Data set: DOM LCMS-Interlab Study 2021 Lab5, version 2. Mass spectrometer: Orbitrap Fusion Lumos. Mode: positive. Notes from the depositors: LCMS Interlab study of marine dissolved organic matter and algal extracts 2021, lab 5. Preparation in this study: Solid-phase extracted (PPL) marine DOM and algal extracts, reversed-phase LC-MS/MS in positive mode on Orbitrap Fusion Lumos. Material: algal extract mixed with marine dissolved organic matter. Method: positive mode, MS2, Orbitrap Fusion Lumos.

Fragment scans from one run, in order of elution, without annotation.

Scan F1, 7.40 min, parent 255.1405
{"peak_list": [[83.0603,7],[84.0637,3],[91.0324,11],[92.0358,3],[108.0557,4],[109.0591,2],[116.0278,2],[125.0823,3],[126.0857,2],[156.0592,2],[157.0626,2],[198.0812,67],[199.0844,100]]}

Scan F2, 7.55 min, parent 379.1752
{"peak_list": [[241.1210,29],[245.1158,22],[259.0951,26],[259.1314,34],[269.1156,20],[273.1470,24],[287.1261,32],[301.1415,40],[319.1155,21],[319.1521,42],[329.1363,23],[347.1467,38],[361.1623,31],[379.1723,100]]}

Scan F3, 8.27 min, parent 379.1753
{"peak_list": [[86.0962,32],[227.1065,37],[241.1221,44],[245.1172,34],[259.1328,43],[269.1172,37],[273.1485,32],[287.1277,58],[301.1431,40],[319.1538,49],[329.1382,34],[347.1489,68],[361.2010,41],[379.1749,100]]}

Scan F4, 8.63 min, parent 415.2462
{"peak_list": [[109.0646,35],[119.0854,36],[199.0734,38],[243.1001,40],[323.1645,42],[337.1801,39],[355.1538,60],[355.1907,70],[369.2057,36],[383.1491,46],[383.1858,68],[397.2007,60],[397.2370,36],[415.2473,100]]}

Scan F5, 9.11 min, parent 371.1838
{"peak_list": [[95.0853,16],[113.0594,14],[171.0052,25],[237.1271,15],[271.0940,18],[279.1379,16],[293.1537,18],[297.1484,15],[311.1273,19],[311.1641,31],[325.1794,14],[339.1591,21],[353.1744,20],[371.1850,100]]}

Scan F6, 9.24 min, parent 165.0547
{"peak_list": [[77.0384,1],[79.0540,3],[92.0255,2],[95.0489,7],[105.0333,1],[105.0446,3],[107.0126,17],[107.0490,2],[109.0647,2],[122.0361,33],[125.0596,1],[135.0440,3],[150.0311,23],[165.0547,100]]}

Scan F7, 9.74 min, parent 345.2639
{"peak_list": [[81.0695,58],[93.0695,59],[95.0851,79],[107.0852,68],[121.1008,56],[133.1008,59],[211.1112,53],[225.1268,54],[271.1686,53],[285.1478,66],[285.1842,77],[313.1428,69],[313.1791,100],[327.1947,85]]}

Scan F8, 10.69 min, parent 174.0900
{"peak_list": [[52.0181,3],[65.0258,8],[77.0132,3],[79.0415,4],[92.0367,45],[93.0445,3],[104.0367,3],[105.0446,3],[106.0524,12],[132.0556,19],[133.0634,100],[134.0711,3],[147.0791,2],[174.0902,28]]}

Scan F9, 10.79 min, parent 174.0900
{"peak_list": [[65.0258,8],[79.0414,3],[92.0367,46],[105.0446,2],[106.0524,11],[132.0555,14],[133.0634,100],[134.0712,2],[147.0789,3],[174.0901,28]]}

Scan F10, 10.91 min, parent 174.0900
{"peak_list": [[52.0181,3],[65.0258,11],[77.0132,2],[79.0414,3],[92.0367,62],[93.0446,3],[104.0367,2],[105.0446,2],[106.0524,13],[132.0556,17],[133.0634,100],[147.0790,5],[159.0667,2],[174.0900,38]]}

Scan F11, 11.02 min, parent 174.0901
{"peak_list": [[52.0181,3],[65.0258,13],[79.0414,3],[92.0367,82],[93.0444,2],[105.0445,2],[106.0524,14],[132.0555,17],[133.0634,100],[134.0712,2],[147.0790,6],[159.0665,2],[174.0900,46]]}

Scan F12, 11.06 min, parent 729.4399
{"peak_list": [[112.8907,2],[412.7619,3],[467.9335,3],[473.2011,4],[497.3106,11],[729.4415,100]]}

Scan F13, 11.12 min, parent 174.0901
{"peak_list": [[52.0181,3],[65.0258,15],[79.0414,3],[92.0367,91],[93.0445,2],[105.0446,2],[106.0524,14],[132.0556,15],[133.0634,100],[134.0712,3],[147.0790,7],[159.0667,2],[174.0900,52]]}

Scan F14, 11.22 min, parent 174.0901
{"peak_list": [[52.0181,2],[65.0258,16],[79.0414,3],[92.0367,100],[93.0445,3],[106.0524,15],[132.0555,15],[133.0633,100],[134.0712,2],[147.0790,7],[159.0666,3],[174.0900,63]]}

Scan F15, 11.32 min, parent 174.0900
{"peak_list": [[52.0181,2],[65.0258,15],[79.0414,2],[92.0367,100],[106.0524,15],[132.0556,14],[133.0634,90],[134.0712,3],[147.0790,7],[159.0665,2],[174.0900,61]]}

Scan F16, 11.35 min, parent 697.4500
{"peak_list": [[95.0446,2],[134.9522,3],[182.8302,3],[423.8711,3],[441.2098,6],[464.8932,3],[475.2417,3],[497.3097,11],[537.7034,2],[697.4517,100]]}

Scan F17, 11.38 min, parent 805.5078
{"peak_list": [[120.8614,2],[188.1765,2],[207.8686,2],[263.3072,3],[300.8520,2],[331.1883,5],[344.2605,2],[363.0278,3],[497.3089,12],[545.8335,3],[705.5936,3],[805.5071,100]]}

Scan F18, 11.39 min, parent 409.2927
{"peak_list": [[69.0696,15],[81.0696,7],[83.0852,8],[95.0853,12],[97.1011,9],[107.0852,8],[109.1009,13],[121.1010,6],[125.0595,7],[125.0957,6],[324.8288,7],[377.1588,7],[377.3064,7],[409.2928,100]]}

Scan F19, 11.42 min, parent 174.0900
{"peak_list": [[52.0181,4],[65.0258,17],[79.0414,3],[92.0367,100],[93.0445,2],[105.0446,2],[106.0524,14],[132.0555,15],[133.0634,76],[134.0712,2],[147.0790,5],[159.0666,2],[174.0900,43]]}

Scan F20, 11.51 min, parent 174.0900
{"peak_list": [[52.0181,2],[65.0258,15],[79.0414,2],[92.0367,100],[106.0524,15],[132.0556,13],[133.0634,93],[134.0712,3],[147.0790,8],[159.0666,3],[174.0900,67]]}

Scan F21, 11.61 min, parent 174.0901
{"peak_list": [[52.0181,3],[65.0258,16],[79.0414,2],[92.0367,100],[106.0524,14],[132.0556,13],[133.0634,70],[134.0712,2],[147.0790,6],[159.0666,2],[174.0900,42]]}

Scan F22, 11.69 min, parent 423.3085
{"peak_list": [[90.9885,4],[111.1166,4],[121.1015,4],[122.0673,4],[123.0800,5],[133.9426,4],[139.1106,4],[158.8810,4],[185.0599,4],[203.7873,4],[227.1429,4],[238.1551,4],[423.3090,100]]}

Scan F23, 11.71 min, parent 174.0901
{"peak_list": [[52.0181,2],[65.0258,14],[92.0367,100],[106.0524,14],[132.0555,13],[133.0633,84],[134.0712,3],[147.0790,8],[159.0665,2],[174.0900,62]]}

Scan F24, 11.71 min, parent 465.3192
{"peak_list": [[79.0539,1],[81.0876,1],[101.8732,1],[138.1421,1],[174.9142,1],[250.8211,1],[281.3019,1],[313.0149,2],[334.0130,1],[433.3304,2],[465.3187,100]]}

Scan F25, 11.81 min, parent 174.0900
{"peak_list": [[52.0181,3],[65.0258,15],[92.0367,100],[106.0524,14],[132.0556,13],[133.0634,91],[134.0713,2],[147.0790,8],[159.0666,2],[174.0900,74]]}

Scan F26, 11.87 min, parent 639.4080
{"peak_list": [[212.0497,2],[313.2728,3],[357.3550,2],[381.1405,3],[383.1678,6],[424.6664,3],[452.6629,2],[471.2728,3],[497.3085,9],[602.5917,3],[639.4081,100]]}

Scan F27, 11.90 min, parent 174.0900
{"peak_list": [[52.0181,3],[65.0258,15],[79.0414,2],[92.0368,100],[106.0524,14],[132.0556,13],[133.0634,75],[147.0791,7],[159.0666,2],[174.0900,49]]}

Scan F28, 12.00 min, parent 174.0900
{"peak_list": [[52.0181,2],[65.0258,14],[92.0367,100],[106.0524,14],[132.0555,13],[133.0634,88],[134.0712,2],[147.0790,8],[159.0665,2],[174.0900,67]]}

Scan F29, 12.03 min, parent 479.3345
{"peak_list": [[108.9042,2],[211.0941,4],[226.0237,2],[252.3057,2],[363.2314,2],[472.8364,3],[479.3341,100]]}

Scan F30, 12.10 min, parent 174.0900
{"peak_list": [[52.0181,4],[65.0258,15],[79.0414,2],[92.0367,100],[106.0524,13],[132.0556,13],[133.0634,82],[134.0712,2],[147.0790,7],[159.0666,2],[174.0900,60]]}

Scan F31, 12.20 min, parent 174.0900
{"peak_list": [[52.0181,3],[65.0259,14],[92.0368,100],[106.0525,13],[132.0556,12],[133.0634,90],[134.0713,3],[147.0791,9],[159.0667,2],[174.0901,74]]}

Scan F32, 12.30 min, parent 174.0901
{"peak_list": [[52.0181,3],[65.0258,16],[92.0368,100],[106.0524,12],[132.0556,12],[133.0634,68],[134.0712,2],[147.0790,7],[174.0900,51]]}

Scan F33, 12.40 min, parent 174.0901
{"peak_list": [[52.0181,4],[65.0258,15],[92.0368,100],[106.0524,13],[132.0556,11],[133.0634,73],[147.0791,7],[159.0666,2],[174.0900,53]]}

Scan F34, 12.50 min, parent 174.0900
{"peak_list": [[52.0181,3],[65.0258,16],[79.0414,2],[92.0367,100],[106.0524,13],[132.0555,13],[133.0634,78],[134.0712,2],[147.0790,7],[174.0900,55]]}

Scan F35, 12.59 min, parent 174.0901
{"peak_list": [[52.0181,3],[65.0258,15],[92.0368,100],[106.0524,13],[132.0556,11],[133.0634,70],[147.0791,7],[159.0667,2],[174.0900,52]]}

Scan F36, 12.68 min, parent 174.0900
{"peak_list": [[52.0181,3],[65.0258,15],[92.0368,100],[106.0524,14],[132.0556,12],[133.0634,71],[147.0791,7],[174.0900,57]]}

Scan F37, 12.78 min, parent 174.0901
{"peak_list": [[52.0181,2],[65.0258,15],[92.0368,100],[106.0524,14],[132.0556,11],[133.0634,75],[147.0791,7],[159.0666,2],[174.0900,57]]}

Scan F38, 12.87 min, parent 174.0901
{"peak_list": [[52.0181,3],[65.0258,14],[92.0368,100],[106.0524,13],[132.0556,11],[133.0634,76],[134.0712,2],[147.0791,7],[159.0666,2],[174.0900,55]]}

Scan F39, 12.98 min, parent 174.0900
{"peak_list": [[52.0181,2],[65.0259,14],[92.0368,100],[106.0525,12],[132.0556,11],[133.0635,76],[147.0791,8],[174.0901,65]]}

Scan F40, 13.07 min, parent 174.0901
{"peak_list": [[52.0181,3],[65.0259,15],[92.0368,100],[106.0524,13],[132.0556,12],[133.0634,72],[147.0791,7],[174.0901,54]]}

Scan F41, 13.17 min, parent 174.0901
{"peak_list": [[52.0181,2],[65.0259,15],[92.0368,100],[106.0524,13],[132.0556,10],[133.0634,71],[134.0713,2],[147.0791,8],[159.0666,2],[174.0901,65]]}

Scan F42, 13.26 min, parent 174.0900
{"peak_list": [[52.0181,2],[65.0258,14],[92.0368,100],[106.0524,13],[132.0556,12],[133.0634,73],[134.0712,2],[147.0790,7],[174.0900,56]]}

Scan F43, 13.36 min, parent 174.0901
{"peak_list": [[52.0181,3],[65.0259,14],[92.0368,100],[106.0525,14],[132.0556,11],[133.0634,80],[134.0713,2],[147.0791,9],[159.0666,2],[174.0901,69]]}

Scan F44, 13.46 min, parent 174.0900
{"peak_list": [[52.0181,4],[65.0258,15],[79.0414,2],[92.0367,100],[106.0524,13],[132.0555,11],[133.0634,74],[134.0713,2],[147.0791,7],[159.0666,2],[174.0900,55]]}

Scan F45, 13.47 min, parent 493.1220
{"peak_list": [[90.9764,2],[357.1469,100],[425.1346,17]]}

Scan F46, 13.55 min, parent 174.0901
{"peak_list": [[52.0181,3],[65.0259,14],[92.0368,100],[106.0525,13],[132.0556,11],[133.0635,81],[147.0791,9],[174.0901,76]]}

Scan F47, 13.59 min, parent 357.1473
{"peak_list": [[90.1033,4],[96.0745,5],[228.0065,4],[241.9093,4],[263.7149,5],[357.1473,100]]}

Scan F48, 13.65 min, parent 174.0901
{"peak_list": [[52.0181,3],[65.0259,15],[92.0368,100],[106.0524,13],[132.0556,10],[133.0634,69],[147.0791,7],[159.0666,2],[174.0900,53]]}

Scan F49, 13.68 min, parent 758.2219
{"peak_list": [[91.0573,10],[149.0446,15],[167.0553,25],[225.0428,18],[239.0947,36],[281.0515,12],[285.0090,9],[299.0618,100],[355.0698,23],[359.0286,48],[415.0367,22],[429.0887,25],[503.1067,28],[758.2210,16]]}

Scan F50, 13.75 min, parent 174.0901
{"peak_list": [[52.0181,3],[65.0258,15],[92.0368,100],[106.0524,12],[132.0556,10],[133.0634,63],[147.0790,7],[174.0900,42]]}

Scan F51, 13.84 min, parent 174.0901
{"peak_list": [[52.0181,3],[65.0258,15],[92.0368,100],[106.0524,13],[132.0556,11],[133.0634,77],[147.0791,7],[159.0667,2],[174.0900,69]]}

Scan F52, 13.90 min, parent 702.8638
{"peak_list": [[90.9766,16],[158.9641,31],[226.9514,100],[294.9388,7],[362.9261,22],[430.9135,12]]}

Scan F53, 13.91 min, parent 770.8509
{"peak_list": [[90.9764,12],[158.9639,34],[226.9514,100],[294.9384,5],[362.9268,25],[430.9142,20],[498.9011,3]]}

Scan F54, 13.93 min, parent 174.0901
{"peak_list": [[52.0181,3],[65.0258,14],[92.0368,100],[106.0524,13],[132.0556,10],[133.0634,80],[134.0712,2],[147.0790,9],[159.0666,2],[174.0900,71]]}

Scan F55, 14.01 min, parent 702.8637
{"peak_list": [[87.0445,35],[89.0601,100],[102.0681,21],[117.0917,9],[124.0814,16],[131.0712,9],[133.0868,76],[146.0947,10],[155.1001,5],[168.1080,6],[177.1134,36],[199.1267,9],[221.1400,18],[243.1536,6]]}

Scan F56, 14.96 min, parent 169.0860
{"peak_list": [[55.0541,23],[67.0541,42],[79.0540,26],[81.0697,83],[95.0489,34],[95.0853,47],[105.0697,21],[109.0646,100],[123.0803,77],[127.0753,25],[151.0753,30],[151.0865,40],[154.0735,22],[169.0858,51]]}

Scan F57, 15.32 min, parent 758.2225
{"peak_list": [[149.0445,19],[167.0553,23],[221.0845,14],[225.0427,13],[239.0947,25],[281.0508,18],[299.0616,100],[344.9769,13],[355.0698,25],[359.0287,41],[415.0368,26],[429.0883,34],[503.1070,27],[758.2211,15]]}

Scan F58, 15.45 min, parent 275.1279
{"peak_list": [[111.8691,6],[145.8748,10],[163.8853,66],[173.8697,35],[181.8959,12],[189.0911,5],[191.8802,75],[197.8909,4],[203.1066,4],[209.8909,5],[217.0860,5],[235.8701,25],[253.8808,100],[259.1326,5]]}

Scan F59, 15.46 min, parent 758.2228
{"peak_list": [[91.0572,10],[167.0554,24],[225.0429,25],[239.0949,28],[281.0515,15],[285.0096,12],[299.0618,100],[344.9764,23],[355.0702,34],[359.0285,57],[415.0364,29],[429.0898,28],[503.1078,28],[758.2205,21]]}

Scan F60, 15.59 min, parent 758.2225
{"peak_list": [[149.0447,17],[167.0553,22],[221.0841,12],[225.0428,17],[239.0948,36],[281.0511,16],[299.0617,100],[344.9765,16],[355.0695,23],[359.0286,37],[415.0363,19],[429.0882,40],[503.1078,26],[758.2208,18]]}

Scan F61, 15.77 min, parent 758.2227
{"peak_list": [[91.0571,14],[149.0448,15],[167.0552,27],[221.0846,14],[225.0429,19],[239.0948,32],[281.0509,12],[299.0616,100],[355.0699,27],[359.0284,52],[415.0368,19],[429.0888,25],[503.1077,28],[758.2244,11]]}

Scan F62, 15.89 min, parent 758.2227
{"peak_list": [[91.0571,14],[149.0446,13],[167.0552,34],[221.0841,15],[225.0428,19],[239.0947,30],[281.0511,11],[299.0616,100],[344.9762,18],[355.0702,22],[359.0287,59],[415.0363,20],[429.0889,26],[503.1075,36]]}

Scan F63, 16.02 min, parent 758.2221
{"peak_list": [[91.0571,15],[149.0446,14],[167.0554,18],[225.0432,18],[239.0948,29],[281.0509,13],[299.0618,100],[344.9767,16],[355.0703,34],[359.0286,54],[415.0368,29],[429.0888,29],[503.1078,35],[758.2206,15]]}

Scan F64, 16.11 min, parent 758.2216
{"peak_list": [[91.0571,14],[149.0447,16],[167.0553,24],[225.0426,16],[239.0948,33],[281.0512,12],[299.0617,100],[344.9761,12],[355.0698,27],[359.0287,45],[415.0367,24],[429.0891,24],[503.1082,22],[758.2227,10]]}

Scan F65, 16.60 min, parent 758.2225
{"peak_list": [[91.0572,10],[149.0447,12],[167.0552,25],[225.0426,12],[239.0949,23],[281.0511,14],[299.0617,100],[344.9765,19],[355.0701,21],[359.0285,38],[415.0364,24],[429.0891,26],[503.1077,18],[758.2216,14]]}

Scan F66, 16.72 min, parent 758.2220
{"peak_list": [[149.0451,12],[167.0554,31],[225.0427,23],[239.0947,31],[281.0505,12],[285.0094,10],[299.0619,100],[344.9762,15],[355.0699,30],[359.0287,63],[415.0372,29],[429.0894,32],[503.1088,39],[758.2220,19]]}

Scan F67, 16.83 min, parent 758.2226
{"peak_list": [[149.0446,13],[167.0553,19],[225.0428,18],[239.0950,21],[281.0513,16],[285.0095,9],[299.0617,100],[344.9767,20],[355.0701,26],[359.0287,44],[415.0378,19],[429.0893,23],[503.1088,28],[758.2241,12]]}

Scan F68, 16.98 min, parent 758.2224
{"peak_list": [[91.0573,10],[149.0445,15],[167.0553,26],[225.0428,18],[239.0948,29],[281.0506,16],[299.0616,100],[344.9764,18],[355.0694,16],[359.0286,39],[415.0364,18],[429.0891,29],[503.1081,37],[758.2209,15]]}
